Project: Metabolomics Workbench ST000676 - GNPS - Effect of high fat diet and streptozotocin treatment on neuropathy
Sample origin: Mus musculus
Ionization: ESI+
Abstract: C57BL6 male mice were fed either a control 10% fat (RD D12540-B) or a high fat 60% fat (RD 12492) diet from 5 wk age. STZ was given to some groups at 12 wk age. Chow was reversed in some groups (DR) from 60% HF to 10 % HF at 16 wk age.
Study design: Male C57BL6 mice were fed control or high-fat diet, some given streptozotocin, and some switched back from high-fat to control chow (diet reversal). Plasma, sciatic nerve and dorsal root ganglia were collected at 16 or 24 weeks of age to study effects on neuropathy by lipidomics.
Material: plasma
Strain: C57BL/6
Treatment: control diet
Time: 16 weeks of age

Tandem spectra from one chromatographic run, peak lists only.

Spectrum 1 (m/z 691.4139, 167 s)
413.265   100 / 691.415   60 / 301.140   34
184.074   2

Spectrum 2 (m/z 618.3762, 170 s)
618.372   100 / 88.113   23 / 531.269   6
559.168   5 / 560.371   3 / 501.293   2
119.087   1 / 88.077   1 / 397.195   1
382.171   1 / 307.116   1 / 455.343   1
560.346   1

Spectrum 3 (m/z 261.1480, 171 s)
98.976   100 / 159.115   54 / 158.998   44
201.024   37 / 160.036   23 / 159.998   23
119.079   16 / 139.997   13 / 99.980   13
158.017   9 / 54.986   8

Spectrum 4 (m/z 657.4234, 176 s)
616.175   100 / 301.140   30 / 379.283   9
640.308   7 / 640.333   4 / 557.170   3

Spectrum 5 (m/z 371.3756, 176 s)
371.372   100 / 59.062   83 / 129.055   62
268.977   41 / 88.114   29 / 101.058   27
166.950   25 / 111.045   20 / 354.341   16
259.190   16 / 147.062   15 / 241.171   14
355.109   10 / 355.099   8 / 268.961   7
139.115   5 / 182.122   4 / 57.074   4
71.090   4 / 55.055   4 / 269.032   4
266.983   4

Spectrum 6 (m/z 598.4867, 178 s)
598.484   100 / 581.457   31 / 59.063   9
177.110   6 / 133.088   5 / 303.286   3
539.252   3 / 539.268   2 / 455.135   2
85.100   2 / 159.082   2 / 537.420   2
89.062   2 / 265.167   2 / 596.382   1
540.313   1 / 131.075   1 / 299.291   1
71.087   1 / 579.600   1 / 242.250   1
231.077   1

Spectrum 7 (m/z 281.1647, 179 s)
151.027   100 / 150.027   81 / 149.023   59
281.165   26 / 207.092   18 / 206.087   9
205.083   5 / 123.034   4 / 121.028   3
122.030   3

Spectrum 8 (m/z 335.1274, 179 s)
335.127   100 / 256.971   9 / 149.024   6
128.951   3 / 252.131   3 / 181.082   3
256.983   2 / 98.974   1 / 88.118   1
181.097   1

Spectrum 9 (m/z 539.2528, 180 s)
539.256   100 / 159.079   22 / 184.072   14
483.197   12 / 521.387   10 / 261.109   10
477.252   10 / 495.312   8 / 479.263   7
175.010   6 / 231.078   5 / 481.260   4
107.053   4 / 149.103   4 / 483.142   3
253.119   3 / 453.263   3 / 107.046   3
483.172   3 / 269.257   3 / 117.072   2
77.041   2

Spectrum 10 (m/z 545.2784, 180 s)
435.170   100 / 545.279   46 / 229.003   29
379.108   13 / 183.041   11 / 165.030   2
184.072   2

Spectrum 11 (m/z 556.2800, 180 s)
539.255   100 / 159.080   16 / 483.189   10
373.099   9 / 231.076   7 / 357.064   7
539.455   5 / 371.100   5 / 539.397   4
355.081   3 / 175.013   3 / 253.124   2
268.993   2 / 521.155   2 / 223.057   2

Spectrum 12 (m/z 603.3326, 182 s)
603.331   100 / 435.166   11 / 59.063   4
545.261   1 / 545.281   1 / 229.003   1
184.072   1 / 585.405   1 / 213.140   1
562.244   1 / 183.040   1

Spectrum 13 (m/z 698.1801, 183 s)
638.154   100 / 698.175   60 / 594.166   16
656.164   12 / 521.136   10 / 638.306   3

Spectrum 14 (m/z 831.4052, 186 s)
553.253   100 / 831.409   37 / 301.141   16
814.350   3 / 813.550   3 / 184.074   2

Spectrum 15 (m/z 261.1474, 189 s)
98.975   100 / 226.191   91 / 261.151   56
158.998   45 / 160.034   29 / 244.155   29
140.004   27 / 244.125   22 / 158.992   18
99.975   14 / 202.082   13 / 191.091   6
184.096   6

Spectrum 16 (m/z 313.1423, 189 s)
149.023   100 / 91.054   67 / 205.085   37
295.198   8 / 239.073   8 / 281.244   6
65.040   5 / 296.144   5 / 229.158   4
121.024   4 / 165.125   4 / 212.124   3
109.103   3 / 83.085   3 / 57.070   3

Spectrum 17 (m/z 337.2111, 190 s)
59.063   100 / 337.210   58 / 279.090   14
254.066   4 / 319.310   3 / 198.936   3

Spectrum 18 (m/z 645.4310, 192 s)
301.140   100 / 645.428   27 / 367.285   13
585.404   3

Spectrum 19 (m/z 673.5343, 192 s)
329.241   100 / 673.533   63 / 367.280   20
389.263   6

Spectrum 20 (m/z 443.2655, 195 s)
443.260   100 / 323.226   67 / 309.210   46
383.249   25 / 341.235   3 / 324.229   2
401.264   1

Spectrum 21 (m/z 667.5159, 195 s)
667.518   100 / 309.211   18 / 607.499   14
323.224   12 / 383.248   4 / 341.238   1
327.220   1 / 650.449   1 / 625.522   1

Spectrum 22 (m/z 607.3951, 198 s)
607.394   100 / 301.140   92 / 329.242   62
323.225   21 / 431.387   9 / 165.091   4

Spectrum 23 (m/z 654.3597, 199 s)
637.332   100 / 654.354   25 / 581.269   12
353.187   4 / 525.198   3

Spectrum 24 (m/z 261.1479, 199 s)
98.975   100 / 159.000   71 / 184.086   46
139.997   40 / 99.981   39 / 141.007   33
160.005   21 / 140.083   13 / 102.093   11
244.152   9

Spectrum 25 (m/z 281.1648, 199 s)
151.028   100 / 150.027   79 / 149.023   64
281.165   25 / 207.091   20 / 206.090   7
122.034   4 / 123.035   3 / 205.087   3

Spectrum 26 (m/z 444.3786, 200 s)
444.378   100 / 59.063   33 / 324.230   7
323.217   5 / 427.372   5 / 185.122   4
384.263   2 / 310.211   2 / 315.256   1
427.240   1 / 335.134   1

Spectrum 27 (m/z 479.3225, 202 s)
88.113   100 / 89.116   26 / 59.063   6
88.078   3 / 444.328   2 / 149.025   2

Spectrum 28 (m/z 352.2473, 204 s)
74.098   100 / 352.246   53 / 279.086   7
299.276   4 / 149.023   3 / 289.908   3
335.285   2 / 335.257   2

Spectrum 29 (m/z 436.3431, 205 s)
436.340   100 / 391.284   35 / 149.022   29
167.034   7 / 377.131   7 / 279.165   5
113.130   3 / 261.045   3 / 401.256   3
419.354   2 / 279.154   2 / 419.382   2
401.339   2 / 395.111   2 / 383.308   1
261.141   1 / 419.321   1 / 71.087   1
261.158   1 / 335.257   1 / 88.111   1
238.982   1

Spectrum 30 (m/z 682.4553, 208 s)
682.448   100 / 665.341   25 / 531.277   13
59.064   7 / 637.324   4 / 637.345   4
119.085   4 / 600.399   4 / 237.165   4
622.179   3 / 545.257   3 / 608.256   3
133.065   3 / 505.146   3 / 411.178   2
622.349   2 / 614.166   2 / 665.396   2
541.338   1 / 622.211   1 / 665.172   1
235.138   1

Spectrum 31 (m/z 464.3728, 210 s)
464.375   100 / 74.098   45 / 446.371   10
447.119   4 / 428.347   3 / 404.354   2
149.027   2 / 429.083   2 / 447.392   2
400.369   2 / 301.144   2 / 343.011   2
178.092   2 / 417.327   2 / 418.377   2
447.347   2 / 431.088   1 / 177.089   1
59.063   1 / 429.111   1 / 223.060   1
423.264   1

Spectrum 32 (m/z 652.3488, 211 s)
652.349   100 / 88.113   12 / 635.368   4
261.113   4 / 635.304   4 / 184.072   3
616.173   3 / 596.302   2 / 592.266   2
262.113   2 / 413.263   2 / 635.407   2
635.510   2 / 635.346   2 / 335.179   1
262.125   1 / 590.883   1 / 590.193   1
616.193   1 / 422.800   1 / 592.350   1
592.395   1

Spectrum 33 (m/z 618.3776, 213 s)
618.375   100 / 88.113   16 / 559.171   13
558.169   2 / 531.267   2 / 545.164   1
557.170   1 / 616.234   1 / 413.268   1
601.365   1

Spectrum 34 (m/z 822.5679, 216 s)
822.570   100 / 389.268   32 / 371.258   30
353.247   19 / 629.513   8 / 335.233   2
611.514   2 / 325.250   2 / 271.207   2
415.210   2 / 184.069   1 / 565.292   1
307.241   1 / 432.240   1 / 804.550   1
763.451   1 / 745.459   1 / 253.194   1
341.246   1 / 646.525   1 / 805.526   1
616.167   1

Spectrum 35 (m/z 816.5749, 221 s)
816.566   100 / 665.258   12 / 798.562   12
184.072   9 / 799.328   5 / 781.328   4
133.064   1 / 716.472   1 / 649.265   1
760.370   1 / 704.315   1 / 781.389   1
781.297   1 / 414.268   1 / 798.387   1

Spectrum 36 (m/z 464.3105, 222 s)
447.285   100 / 74.098   36 / 464.314   35
423.322   8 / 181.025   7

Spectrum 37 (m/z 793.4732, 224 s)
793.478   100 / 219.173   56 / 322.105   14
524.269   11 / 759.447   11 / 759.468   11
304.096   9 / 484.207   8 / 163.109   6
184.075   6 / 733.298   6 / 646.307   6
540.253   6 / 534.184   5 / 702.372   5
776.479   5 / 630.329   4 / 731.304   4
733.397   4 / 524.295   4 / 149.098   4
590.255   3

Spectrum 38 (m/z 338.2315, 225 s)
59.063   100 / 60.083   26 / 256.263   17
321.313   15 / 303.311   15 / 60.066   13
280.094   7 / 321.263   5 / 149.020   5
297.088   4 / 111.121   4 / 60.057   4
88.114   4 / 83.087   4 / 279.155   3
321.246   3 / 320.223   3 / 86.058   2
163.148   2 / 279.089   2

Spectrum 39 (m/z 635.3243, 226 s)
635.323   100 / 579.264   19 / 523.198   15
467.134   6 / 219.174   3 / 618.186   3
279.115   2 / 361.098   2 / 271.206   2
163.112   1 / 335.180   1 / 223.053   1
556.416   1 / 417.160   1 / 500.156   1
203.144   1 / 573.172   1

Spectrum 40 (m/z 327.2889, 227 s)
309.278   100 / 98.984   79 / 251.000   65
174.993   55 / 327.289   47 / 215.024   33
152.062   27 / 239.234   18 / 286.170   18
310.306   14 / 102.094   10 / 153.067   9
59.065   8 / 233.032   8 / 168.056   8
81.073   8 / 128.956   7 / 285.168   7
184.104   7 / 171.077   7 / 310.228   6
153.072   6

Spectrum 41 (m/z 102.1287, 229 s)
60.047   100 / 102.127   63 / 60.083   16

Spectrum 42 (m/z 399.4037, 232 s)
399.407   100 / 59.063   48 / 381.309   12
341.351   7 / 299.158   7 / 88.113   6
382.378   4 / 381.281   3 / 269.204   3
175.012   3 / 338.982   3 / 203.057   2
173.092   2 / 338.962   2 / 203.073   2
128.948   2 / 317.118   2 / 341.334   2
317.109   2 / 364.351   2 / 341.363   1
102.129   1

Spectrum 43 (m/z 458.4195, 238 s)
88.113   100 / 441.345   80 / 353.334   26
335.323   18 / 381.302   15 / 317.311   9
423.337   7 / 381.339   6 / 423.367   6
377.306   6 / 352.333   6 / 423.310   6
334.315   5 / 398.278   5 / 159.064   5
363.303   5 / 315.181   5 / 397.352   4
351.316   4 / 333.319   4 / 441.397   4
180.110   3

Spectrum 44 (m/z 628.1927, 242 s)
371.101   100 / 628.193   95 / 355.070   81
611.292   30 / 445.122   26 / 223.062   23
429.087   22 / 350.342   21 / 341.014   21
517.250   18 / 267.001   17 / 281.049   16
611.162   11 / 611.441   8 / 593.160   7
297.084   7 / 302.141   6 / 593.133   6
569.341   6 / 171.081   6 / 569.367   5
611.425   4

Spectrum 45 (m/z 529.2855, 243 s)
529.285   100 / 473.221   32 / 271.201   7
417.213   7 / 279.117   7 / 335.182   5
223.049   5 / 139.119   5 / 341.135   4
251.116   4 / 473.279   3 / 215.145   3
417.161   3 / 213.165   3 / 301.137   3
494.397   2 / 211.052   2 / 417.146   2
417.248   2 / 473.305   2 / 469.282   2
241.196   2

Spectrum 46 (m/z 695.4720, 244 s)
695.475   100 / 580.535   89 / 219.173   77
678.442   37 / 622.381   5 / 242.115   5
566.318   3 / 579.534   2 / 460.272   2
460.293   2

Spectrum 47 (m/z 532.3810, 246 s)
532.382   100 / 515.348   12 / 370.325   9
325.308   7 / 497.298   6 / 119.084   6
163.147   5 / 515.385   5 / 307.307   5
353.307   4 / 497.373   3 / 289.294   3
269.253   3 / 315.307   3 / 181.160   3
351.293   3 / 129.051   3 / 167.139   2
472.309   2 / 397.202   2 / 177.162   2
142.135   2

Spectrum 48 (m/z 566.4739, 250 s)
566.472   100 / 369.350   48 / 88.113   23
479.370   4 / 161.134   1 / 531.479   1
387.356   1 / 507.241   1

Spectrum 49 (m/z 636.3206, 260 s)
619.292   100 / 636.320   14 / 589.282   10
563.230   3

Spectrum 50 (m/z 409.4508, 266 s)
409.451   100 / 149.023   15 / 392.287   14
150.026   8 / 167.034   3 / 280.162   2
168.037   1 / 241.263   1 / 279.156   1
213.232   1 / 71.087   1 / 113.131   1

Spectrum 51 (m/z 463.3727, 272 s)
463.374   100 / 428.251   52 / 445.367   31
301.139   7 / 342.012   7 / 446.121   7
403.358   6 / 177.090   6 / 430.088   5
427.359   5 / 59.064   5 / 399.361   4
421.364   3 / 417.378   3 / 341.010   2
73.078   2 / 385.344   2 / 428.352   2
427.252   2 / 179.001   2 / 179.070   2
164.985   1

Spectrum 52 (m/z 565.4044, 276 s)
431.335   100 / 413.321   80 / 565.406   63
129.054   8 / 147.064   7 / 111.042   4
267.263   4 / 59.062   4 / 547.390   3
69.037   3 / 184.072   2 / 133.085   2
165.084   2 / 285.159   2 / 285.274   2

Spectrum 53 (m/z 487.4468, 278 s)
487.447   100 / 469.368   51 / 59.064   32
445.372   20 / 97.076   13 / 445.349   5
209.094   4 / 209.078   3 / 427.251   3
431.165   2 / 69.047   1 / 57.072   1

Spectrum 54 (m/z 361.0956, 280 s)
361.093   100 / 223.052   17 / 279.114   13
305.031   8 / 164.080   8 / 163.071   8
231.011   6 / 215.150   6 / 240.989   6
147.021   5 / 187.121   5 / 228.998   5
241.065   4 / 225.060   4 / 165.028   4
215.136   4 / 305.139   3 / 91.058   3
210.998   3 / 343.233   3 / 141.070   2
227.080   2

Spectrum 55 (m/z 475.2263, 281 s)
419.164   100 / 475.227   72 / 418.163   25
363.101   6 / 147.021   5 / 362.094   4
417.163   3 / 307.040   3 / 148.022   3
231.007   2 / 147.118   2

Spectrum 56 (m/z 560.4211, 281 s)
560.417   100 / 88.111   28 / 369.333   1

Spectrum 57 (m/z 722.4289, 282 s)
621.307   100 / 722.420   75 / 102.128   24
509.181   8 / 565.246   6

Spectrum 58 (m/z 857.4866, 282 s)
857.478   100 / 797.422   74 / 643.291   29
579.258   15 / 797.547   10 / 219.174   8
275.077   7 / 236.137   5 / 361.092   5
184.071   5 / 237.113   5 / 840.370   5
839.582   4 / 813.222   4 / 762.512   4
644.278   4 / 797.480   3 / 237.079   3
622.288   3 / 237.129   2 / 275.091   2
799.544   2

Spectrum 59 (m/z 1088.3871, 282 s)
616.173   100 / 1088.383   32 / 643.278   18
644.282   14 / 467.241   13 / 468.242   13
467.222   4 / 1044.091   3 / 1028.394   3
734.252   3 / 644.258   2 / 643.302   2
621.305   2

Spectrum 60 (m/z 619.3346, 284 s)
619.338   100 / 601.457   62 / 560.185   40
601.484   33 / 565.233   24 / 334.248   18
335.237   6 / 335.266   6

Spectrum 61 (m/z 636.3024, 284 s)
619.483   100 / 601.468   53 / 619.283   37
219.177   37 / 334.240   30 / 621.290   29
621.310   26 / 619.512   18 / 335.247   14
618.470   13 / 619.443   10 / 601.436   10
577.458   9 / 285.272   9 / 621.348   6
619.418   6 / 565.248   6 / 509.190   6
353.246   5 / 352.233   5 / 601.492   5
451.091   3

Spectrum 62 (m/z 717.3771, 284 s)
717.379   100 / 97.076   23 / 184.072   20
616.174   16 / 643.291   9 / 622.327   8
639.350   5 / 622.354   4 / 699.227   3
622.298   3 / 682.504   2 / 621.320   2
621.346   1 / 125.002   1 / 644.269   1
616.205   1 / 566.262   1

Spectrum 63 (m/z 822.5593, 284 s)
822.561   100 / 804.552   36 / 184.072   12
621.306   2 / 201.159   1 / 787.507   1
703.283   1
